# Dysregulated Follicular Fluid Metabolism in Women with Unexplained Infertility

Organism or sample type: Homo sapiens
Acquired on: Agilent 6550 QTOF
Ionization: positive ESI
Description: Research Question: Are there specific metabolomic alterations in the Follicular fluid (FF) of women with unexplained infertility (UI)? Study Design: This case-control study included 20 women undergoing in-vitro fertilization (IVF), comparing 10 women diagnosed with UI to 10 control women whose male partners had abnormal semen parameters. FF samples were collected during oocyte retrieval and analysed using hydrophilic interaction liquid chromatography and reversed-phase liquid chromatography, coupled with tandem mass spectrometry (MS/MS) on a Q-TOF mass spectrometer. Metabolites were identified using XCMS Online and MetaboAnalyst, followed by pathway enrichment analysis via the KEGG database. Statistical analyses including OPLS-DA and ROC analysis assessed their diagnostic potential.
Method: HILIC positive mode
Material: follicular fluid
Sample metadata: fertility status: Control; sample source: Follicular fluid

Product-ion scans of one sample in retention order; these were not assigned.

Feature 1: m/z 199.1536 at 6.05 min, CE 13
[111.090, 473]
[112.091, 67]
[113.105, 253]
[114.101, 702]
[115.085, 262]
[115.106, 95]
[126.099, 237]
[127.108, 200]
[128.088, 110]
[128.116, 103]
[130.132, 371]
[140.071, 70]
[141.099, 132]
[155.103, 130]
[156.108, 139]
[181.054, 92]
[181.135, 103]
[199.152, 999]

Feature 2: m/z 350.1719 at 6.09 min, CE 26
[100.073, 74]
[112.099, 31]
[113.108, 113]
[121.029, 65]
[125.103, 40]
[135.010, 162]
[137.043, 70]
[141.097, 38]
[202.087, 65]
[229.095, 30]
[238.109, 46]
[265.118, 575]
[266.120, 77]
[279.134, 289]
[307.160, 30]
[332.159, 39]
[334.744, 34]
[350.172, 999]

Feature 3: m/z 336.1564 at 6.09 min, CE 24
[100.072, 29]
[109.073, 35]
[113.104, 46]
[115.085, 40]
[121.030, 36]
[127.084, 25]
[135.010, 30]
[136.011, 24]
[142.101, 19]
[177.004, 23]
[177.055, 22]
[202.088, 42]
[229.099, 61]
[238.109, 38]
[265.119, 670]
[266.120, 52]
[321.146, 22]
[336.156, 999]

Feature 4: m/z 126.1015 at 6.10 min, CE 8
[125.106, 33]
[126.101, 999]

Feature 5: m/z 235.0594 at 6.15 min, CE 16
[126.093, 39]
[130.130, 58]
[131.138, 228]
[155.080, 11]
[164.076, 53]
[168.025, 88]
[216.063, 40]
[216.130, 62]
[217.047, 120]
[218.136, 33]
[219.042, 54]
[226.202, 41]
[235.059, 999]

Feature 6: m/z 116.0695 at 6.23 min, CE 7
[115.052, 40]
[115.097, 26]
[116.069, 999]
[116.109, 20]

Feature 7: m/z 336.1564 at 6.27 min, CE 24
[100.076, 41]
[113.106, 68]
[121.030, 61]
[127.085, 42]
[135.011, 124]
[141.099, 38]
[159.044, 32]
[162.985, 27]
[198.968, 40]
[202.087, 62]
[229.097, 30]
[238.108, 26]
[247.108, 83]
[265.118, 706]
[266.101, 30]
[267.114, 52]
[318.145, 36]
[336.156, 999]

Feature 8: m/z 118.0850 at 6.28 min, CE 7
[104.061, 26]
[118.085, 999]

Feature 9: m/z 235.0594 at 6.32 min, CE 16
[106.083, 76]
[127.034, 41]
[130.066, 20]
[133.030, 28]
[134.113, 58]
[149.127, 56]
[152.115, 52]
[172.167, 40]
[178.085, 49]
[191.125, 40]
[207.157, 38]
[217.047, 82]
[217.160, 57]
[235.058, 999]

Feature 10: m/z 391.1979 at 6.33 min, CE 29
[111.090, 100]
[112.097, 91]
[113.105, 222]
[124.084, 106]
[125.094, 423]
[127.085, 509]
[143.079, 95]
[196.130, 132]
[202.087, 107]
[238.109, 85]
[266.105, 101]
[267.107, 119]
[307.168, 128]
[319.153, 90]
[320.161, 173]
[321.149, 131]
[373.186, 166]
[391.197, 999]

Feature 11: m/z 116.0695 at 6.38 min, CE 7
[100.076, 24]
[116.070, 999]

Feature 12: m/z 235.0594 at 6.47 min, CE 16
[111.090, 28]
[112.097, 54]
[112.131, 7]
[113.108, 41]
[139.119, 70]
[144.017, 56]
[180.131, 81]
[202.121, 36]
[217.052, 24]
[235.060, 999]

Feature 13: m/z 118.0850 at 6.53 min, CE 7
[100.955, 19]
[102.053, 35]
[111.086, 17]
[118.084, 999]

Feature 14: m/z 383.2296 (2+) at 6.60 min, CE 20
[115.086, 605]
[127.086, 373]
[128.115, 300]
[129.100, 255]
[143.079, 332]
[146.128, 230]
[170.098, 223]
[170.126, 394]
[202.086, 292]
[238.109, 653]
[239.107, 308]
[255.134, 812]
[281.149, 999]
[363.205, 315]
[364.202, 230]
[365.222, 459]
[381.217, 389]
[383.229, 457]

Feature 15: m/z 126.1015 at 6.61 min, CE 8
[125.092, 79]
[126.020, 11]
[126.053, 23]
[126.102, 999]

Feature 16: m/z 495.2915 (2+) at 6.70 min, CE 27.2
[113.107, 154]
[115.085, 350]
[127.084, 194]
[129.100, 199]
[143.080, 622]
[155.082, 344]
[158.127, 155]
[169.098, 195]
[198.121, 511]
[238.108, 546]
[240.178, 155]
[266.104, 486]
[281.152, 191]
[321.142, 435]
[476.251, 181]
[477.282, 612]
[493.277, 999]
[495.291, 655]

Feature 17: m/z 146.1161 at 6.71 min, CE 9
[101.014, 11]
[103.051, 12]
[103.955, 9]
[105.953, 8]
[112.098, 14]
[119.013, 13]
[119.047, 54]
[128.078, 9]
[130.014, 10]
[146.116, 999]

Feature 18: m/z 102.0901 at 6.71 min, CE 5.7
[102.090, 999]
[102.127, 270]

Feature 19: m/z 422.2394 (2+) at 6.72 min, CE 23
[113.107, 266]
[121.031, 166]
[135.010, 283]
[141.100, 434]
[143.080, 385]
[157.094, 165]
[158.127, 158]
[169.095, 254]
[184.145, 163]
[238.107, 219]
[266.103, 999]
[281.151, 153]
[307.166, 175]
[321.146, 173]
[405.213, 240]
[420.192, 184]
[420.246, 260]
[422.239, 634]

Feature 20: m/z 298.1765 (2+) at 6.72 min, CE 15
[115.084, 116]
[121.030, 79]
[143.079, 78]
[143.117, 200]
[159.110, 131]
[176.071, 271]
[202.086, 90]
[212.093, 408]
[238.109, 223]
[243.113, 272]
[255.134, 175]
[261.124, 493]
[262.126, 131]
[279.133, 163]
[280.119, 412]
[281.150, 669]
[282.152, 81]
[298.177, 999]

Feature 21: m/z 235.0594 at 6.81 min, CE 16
[100.110, 43]
[134.118, 83]
[135.015, 27]
[167.119, 58]
[199.043, 19]
[217.047, 24]
[235.058, 999]

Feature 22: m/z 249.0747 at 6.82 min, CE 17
[117.022, 146]
[118.090, 85]
[123.056, 110]
[126.097, 127]
[127.089, 93]
[132.048, 69]
[137.091, 53]
[139.087, 91]
[153.088, 60]
[155.076, 85]
[170.099, 101]
[175.037, 186]
[186.102, 170]
[202.091, 169]
[202.140, 48]
[223.935, 83]
[223.974, 260]
[249.074, 999]

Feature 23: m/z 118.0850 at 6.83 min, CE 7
[116.999, 159]
[117.067, 98]
[118.030, 12]
[118.084, 999]

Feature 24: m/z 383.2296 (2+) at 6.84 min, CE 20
[100.076, 321]
[111.090, 403]
[115.086, 277]
[127.085, 707]
[129.100, 545]
[143.080, 631]
[155.080, 301]
[170.127, 440]
[172.142, 430]
[238.110, 375]
[266.107, 361]
[280.118, 779]
[281.148, 871]
[345.166, 500]
[363.201, 427]
[365.214, 332]
[381.213, 678]
[383.229, 999]

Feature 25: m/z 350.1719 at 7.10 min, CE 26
[100.074, 68]
[112.097, 61]
[112.109, 86]
[121.031, 112]
[129.099, 53]
[135.009, 161]
[136.060, 221]
[137.044, 67]
[137.065, 86]
[202.088, 151]
[238.108, 141]
[265.120, 566]
[266.104, 98]
[266.118, 141]
[279.133, 377]
[307.164, 86]
[316.168, 66]
[350.172, 999]

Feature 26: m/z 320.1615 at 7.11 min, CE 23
[102.053, 35]
[105.089, 18]
[111.090, 18]
[125.094, 266]
[126.100, 74]
[127.085, 93]
[135.010, 31]
[138.100, 49]
[172.968, 18]
[182.129, 19]
[218.081, 36]
[236.095, 19]
[238.109, 19]
[264.180, 17]
[279.135, 49]
[284.139, 27]
[302.152, 40]
[320.161, 999]

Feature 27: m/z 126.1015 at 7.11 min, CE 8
[108.042, 11]
[126.101, 999]

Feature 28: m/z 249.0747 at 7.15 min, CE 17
[106.057, 67]
[110.064, 251]
[113.104, 130]
[119.050, 160]
[119.084, 122]
[130.134, 126]
[146.056, 90]
[196.970, 105]
[201.052, 123]
[203.052, 81]
[203.081, 127]
[204.079, 175]
[209.172, 158]
[216.119, 151]
[220.143, 76]
[223.973, 561]
[233.091, 246]
[249.075, 999]

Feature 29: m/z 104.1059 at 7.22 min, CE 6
[103.126, 36]
[104.022, 106]
[104.051, 13]
[104.105, 999]

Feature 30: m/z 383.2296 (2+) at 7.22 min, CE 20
[100.074, 265]
[115.085, 246]
[127.085, 878]
[129.100, 499]
[130.132, 389]
[143.080, 282]
[170.127, 433]
[238.108, 572]
[255.132, 354]
[266.105, 239]
[280.118, 515]
[281.151, 999]
[345.164, 326]
[363.202, 461]
[365.218, 377]
[366.216, 264]
[381.208, 562]
[383.231, 536]
